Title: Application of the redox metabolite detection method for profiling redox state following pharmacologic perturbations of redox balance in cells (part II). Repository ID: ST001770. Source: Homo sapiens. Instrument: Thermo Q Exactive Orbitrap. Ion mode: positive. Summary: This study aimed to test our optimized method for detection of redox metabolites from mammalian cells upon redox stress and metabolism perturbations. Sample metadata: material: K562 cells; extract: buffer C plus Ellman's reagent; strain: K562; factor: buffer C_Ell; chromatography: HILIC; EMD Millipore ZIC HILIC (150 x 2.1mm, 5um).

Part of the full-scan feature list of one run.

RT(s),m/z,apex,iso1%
511,146.045,1.1e6,-
511,204.043,1.1e6,-
511,191.102,1.1e6,-
511,208.045,1.0e6,-
511,156.029,8.9e5,-
511,257.066,7.9e5,-
511,144.029,6.0e5,-
511,299.134,5.5e5,-
511,513.125,5.0e5,-
511,707.074,4.6e5,-
511,147.029,4.5e5,-
511,442.059,4.4e5,-
511,111.008,4.1e5,-
511,223.081,4.1e5,-
511,302.070,2.9e5,-
511,289.040,2.3e5,-
511,228.071,2.3e5,-
511,191.066,2.3e5,-
511,128.070,1.9e5,-
511,203.065,1.8e5,-
511,162.039,1.8e5,-
511,173.055,1.7e5,-
511,119.085,1.7e5,-
511,244.117,1.6e5,-
511,169.049,1.5e5,-
511,87.044,1.4e5,-
511,187.060,1.4e5,-
511,100.112,1.2e5,-
511,287.143,1.2e5,-
511,265.102,1.2e5,-
513,144.065,1.2e6,-
513,444.056,1.2e6,-
513,285.046,1.0e6,-
513,177.043,8.6e5,-
513,499.056,8.6e5,-
513,179.040,8.4e5,-
513,342.044,8.4e5,-
513,209.077,7.9e5,-
513,719.056,7.8e5,-
513,287.043,6.8e5,-
513,264.053,6.8e5,-
513,283.049,6.7e5,-
513,501.053,6.5e5,-
513,109.028,6.3e5,-
513,393.050,5.9e5,-
513,391.053,5.2e5,-
513,178.071,4.3e5,-
513,386.145,4.1e5,-
513,99.044,3.9e5,-
513,360.139,3.7e5,-
513,317.181,3.6e5,-
513,181.037,3.6e5,-
513,503.050,3.5e5,-
513,233.026,3.2e5,-
513,395.047,3.1e5,-
513,115.039,2.5e5,-
513,389.056,2.5e5,-
513,721.053,2.3e5,-
513,213.094,2.2e5,-
513,126.055,2.1e5,-
513,80.948,1.8e5,-
513,160.043,1.6e5,-
513,123.055,1.4e5,-
515,214.032,1.0e6,-
515,448.050,8.9e5,-
515,230.095,8.2e5,-
515,292.102,8.1e5,-
515,230.121,7.7e5,-
515,194.085,6.8e5,-
515,497.059,6.7e5,-
515,332.146,4.1e5,-
515,450.047,3.9e5,-
515,275.134,3.6e5,-
515,495.063,3.1e5,-
515,158.081,3.1e5,-
515,430.229,2.9e5,-
515,328.113,2.4e5,-
515,215.094,1.9e5,-
517,219.026,1.1e6,-
517,196.064,7.0e5,-
517,72.081,5.4e5,-
517,84.044,5.0e5,-
517,335.094,4.6e5,-
517,86.096,4.5e5,-
517,221.063,4.2e5,-
517,89.107,3.5e5,-
517,158.165,3.1e5,-
519,251.123,9.1e5,-
519,336.087,7.4e5,-
519,157.074,7.0e5,-
519,366.132,4.7e5,-
519,98.984,3.6e5,-
519,230.078,3.4e5,-
522,132.059,7.7e5,-
522,269.094,4.4e5,-
522,129.139,3.7e5,-
522,486.220,3.3e5,-
524,612.169,9.2e5,-
524,249.184,4.2e5,-
526,131.870,1.2e6,-
526,72.055,1.0e6,-
526,132.285,9.4e5,-
526,277.083,5.0e5,-
526,249.155,4.4e5,-
528,87.079,8.7e5,-
528,264.143,8.6e5,-
528,154.058,7.8e5,-
530,87.055,1.0e6,-
530,132.044,7.1e5,-
535,136.048,5.6e5,-
535,94.062,4.8e5,-
535,249.184,3.5e5,-
537,309.128,1.0e6,-
537,178.059,7.9e5,-
537,83.060,7.1e5,-
537,202.180,5.9e5,-
537,367.065,3.1e5,-
537,158.165,3.0e5,-
537,144.065,3.0e5,-
537,82.052,2.8e5,-
537,100.112,1.9e5,-
539,298.115,1.2e6,-
539,157.074,1.2e6,-
539,234.077,7.5e5,-
539,145.049,6.9e5,-
539,213.098,6.9e5,-
539,244.165,6.3e5,-
539,239.139,5.7e5,-
539,377.202,4.9e5,-
539,143.995,4.4e5,-
539,427.160,4.3e5,-
539,237.108,4.0e5,-
539,163.060,3.6e5,-
539,139.123,2.5e5,-
539,760.582,2.1e5,-
539,112.087,1.8e5,-
541,72.081,1.1e6,-
541,502.136,8.7e5,-
541,156.071,5.8e5,-
541,118.079,5.4e5,-
541,85.028,5.3e5,-
541,162.076,5.0e5,-
541,470.260,4.0e5,-
541,127.039,3.7e5,-
541,524.118,3.3e5,-
541,74.060,3.3e5,-
541,199.100,3.2e5,-
541,338.341,3.1e5,-
541,371.041,3.0e5,-
541,329.091,2.5e5,-
541,195.123,2.4e5,-
541,374.130,2.2e5,-
541,381.145,2.2e5,-
543,174.040,9.3e5,-
543,235.634,7.0e5,-
543,420.331,5.3e5,-
543,171.055,4.3e5,-
543,88.076,3.4e5,-
543,129.139,2.9e5,-
543,356.279,2.7e5,-
545,147.067,7.5e5,-
545,625.737,5.7e5,62
545,331.001,5.6e5,-
545,524.058,4.8e5,-
545,214.091,4.3e5,-
545,170.096,4.2e5,-
545,428.036,4.1e5,-
545,209.077,1.8e5,-
547,73.790,1.2e6,-
547,130.056,1.1e6,-
547,73.789,8.0e5,-
547,147.065,4.9e5,-
547,358.164,4.8e5,-
547,147.060,3.9e5,-
547,152.032,3.9e5,-
547,144.982,3.0e5,-
550,130.043,1.0e6,-
550,293.145,9.5e5,-
550,130.089,7.5e5,-
550,130.009,6.3e5,-
550,151.048,6.2e5,-
550,177.123,5.7e5,-
550,789.129,5.7e5,-
550,130.253,3.3e5,-
550,130.062,3.2e5,-
550,277.103,2.7e5,-
552,190.118,9.2e5,-
552,914.143,4.6e5,-
552,92.016,4.0e5,-
552,147.320,3.4e5,-
552,173.092,2.7e5,-
554,147.086,9.0e5,-
554,130.010,6.7e5,-
554,130.035,3.1e5,-
556,147.029,7.7e5,-
556,143.048,6.1e5,-
556,149.083,4.6e5,-
556,112.039,3.9e5,-
556,135.101,3.7e5,-
556,194.084,2.9e5,-
556,177.127,2.3e5,-
556,125.984,2.2e5,-
558,376.051,1.2e6,-
558,258.075,1.2e6,-
558,633.118,1.1e6,-
558,192.050,1.0e6,-
558,108.011,9.7e5,-
558,127.021,7.8e5,-
558,147.124,7.4e5,-
558,114.091,5.3e5,-
558,323.144,5.0e5,-
558,458.100,4.6e5,-
558,79.021,3.6e5,-
558,583.115,3.1e5,-
560,626.079,1.0e6,-
560,758.132,1.0e6,-
560,134.058,9.4e5,-
560,265.114,7.4e5,-
560,72.044,5.6e5,-
560,751.093,5.4e5,-
560,127.019,4.8e5,-
560,190.107,3.7e5,-
560,708.128,3.6e5,-
560,868.867,3.2e5,-
560,628.075,2.7e5,-
560,503.061,2.6e5,-
560,351.055,2.3e5,-
562,133.056,9.2e5,-
562,113.023,7.3e5,-
562,368.082,4.7e5,-
562,133.068,3.5e5,-
562,361.171,2.6e5,-
562,133.020,2.6e5,-
562,536.165,2.5e5,-
562,301.114,2.3e5,-
562,204.134,2.2e5,-
562,98.024,2.2e5,-
562,158.154,2.0e5,-
562,163.133,2.0e5,-
562,493.110,1.9e5,-
562,171.138,1.8e5,-
562,70.029,1.4e5,-
562,400.028,1.3e5,-
565,523.048,1.1e6,15
565,190.071,9.0e5,-
565,159.029,6.3e5,-
565,266.086,6.1e5,-
565,309.128,4.5e5,-
565,111.008,4.0e5,-
565,233.076,3.1e5,-
565,92.059,2.2e5,-
565,187.126,2.2e5,-
565,500.055,2.1e5,-
565,141.999,1.6e5,-
565,795.056,1.5e5,-
565,114.055,1.5e5,-
565,279.158,1.5e5,-
565,136.021,1.3e5,-
567,398.033,1.2e6,-
567,116.070,8.5e5,-
567,204.043,7.1e5,-
567,273.018,6.4e5,-
567,391.018,5.7e5,-
567,516.032,4.6e5,-
567,199.180,4.5e5,-
567,551.073,4.4e5,-
567,231.097,3.5e5,-
567,276.998,3.2e5,-
567,258.520,3.0e5,-
567,372.045,2.7e5,-
567,378.083,2.7e5,-
567,420.318,2.6e5,-
567,465.015,2.4e5,-
567,210.087,2.4e5,-
567,377.029,2.3e5,-
567,449.037,2.2e5,-
567,97.028,2.2e5,-
567,130.022,2.1e5,-
567,214.995,2.0e5,-
567,115.039,1.9e5,-
567,340.000,1.9e5,-
567,450.104,1.7e5,-
567,449.050,1.7e5,-
567,83.060,1.6e5,-
567,316.059,1.5e5,-
567,325.142,1.2e5,-
567,83.270,1.1e5,-
569,537.041,1.1e6,25
569,567.049,7.9e5,20
569,375.040,5.7e5,-
569,375.053,5.6e5,-
569,365.105,5.3e5,-
569,263.073,4.8e5,-
569,284.028,4.5e5,-
569,361.056,4.4e5,-
569,383.039,3.5e5,-
569,281.061,3.1e5,-
569,132.102,2.4e5,-
569,234.077,2.3e5,-
569,263.087,2.1e5,-
569,100.076,2.0e5,-
569,252.997,1.8e5,-
569,270.054,1.5e5,-
569,146.980,1.5e5,-
569,360.060,1.5e5,-
569,82.052,7.1e4,-
569,308.097,5.7e4,-
571,333.176,7.9e5,-
571,162.076,4.9e5,-
571,267.097,4.5e5,-
571,244.165,3.5e5,-
571,219.097,3.5e5,-
571,144.982,3.4e5,-
571,338.341,3.3e5,-
571,101.060,2.9e5,-
571,227.102,2.7e5,-
571,118.079,2.1e5,-
571,214.986,1.9e5,-
571,120.044,1.7e5,-
571,480.083,1.5e5,-
571,122.096,1.4e5,-
571,129.139,1.3e5,-
571,326.108,1.2e5,-
573,136.062,1.2e6,-
573,238.045,1.0e6,-
573,384.114,8.0e5,-
573,433.330,2.1e5,-
573,760.581,2.1e5,-
573,425.043,1.8e5,-
573,158.165,1.6e5,-
575,242.077,1.2e6,-
575,516.152,1.1e6,-
575,198.053,7.2e5,-
575,119.089,1.9e5,-
577,184.009,1.1e6,-
577,353.123,5.1e5,-
582,183.734,1.1e6,-
582,583.212,5.5e5,-
582,80.973,4.8e5,-
584,572.185,9.7e5,-
584,166.062,5.6e5,-
584,154.074,5.3e5,-
584,71.073,4.1e5,-
584,91.784,4.1e5,-
586,184.094,8.8e5,-
588,381.103,8.5e5,-
588,871.199,4.6e5,-
590,335.081,5.9e5,-
590,170.092,4.7e5,-
590,279.686,2.4e5,-
592,401.139,3.2e5,-
592,76.459,2.9e5,-
595,274.068,5.7e5,-
595,376.026,5.3e5,-
595,420.331,3.9e5,-
595,355.068,2.8e5,-
595,97.991,2.0e5,-
595,442.036,1.5e5,-
597,116.034,1.1e6,-
597,611.101,3.1e5,-
597,74.024,2.8e5,-
597,139.055,2.5e5,-
597,932.096,2.4e5,-
597,250.093,2.2e5,-
597,195.003,2.1e5,-
597,157.074,1.8e5,-
597,172.116,1.7e5,-
597,126.266,1.6e5,-
599,136.061,3.9e5,-
599,378.069,3.0e5,-
599,184.054,2.8e5,-
599,252.997,1.9e5,-
599,433.330,1.8e5,-
599,163.133,1.8e5,-
599,138.102,1.3e5,-
601,609.116,1.4e5,-
601,208.169,1.3e5,-
601,240.142,1.2e5,-
601,86.060,1.2e5,-
603,448.047,9.9e5,-
603,310.112,4.1e5,-
603,927.138,3.3e5,-
603,417.090,2.2e5,-
603,187.126,2.1e5,-
603,414.005,2.1e5,-
603,544.122,1.7e5,-
603,330.008,1.5e5,-
603,700.148,1.2e5,-
605,639.071,4.3e5,-
605,275.052,3.0e5,-
605,339.069,2.8e5,-
605,195.123,2.5e5,-
605,192.032,2.0e5,-
605,431.072,2.0e5,-
605,455.075,1.1e5,-
605,461.082,9.8e4,-
607,213.040,1.1e6,-
607,445.060,1.0e6,-
607,216.014,8.5e5,-
607,845.148,5.5e5,-
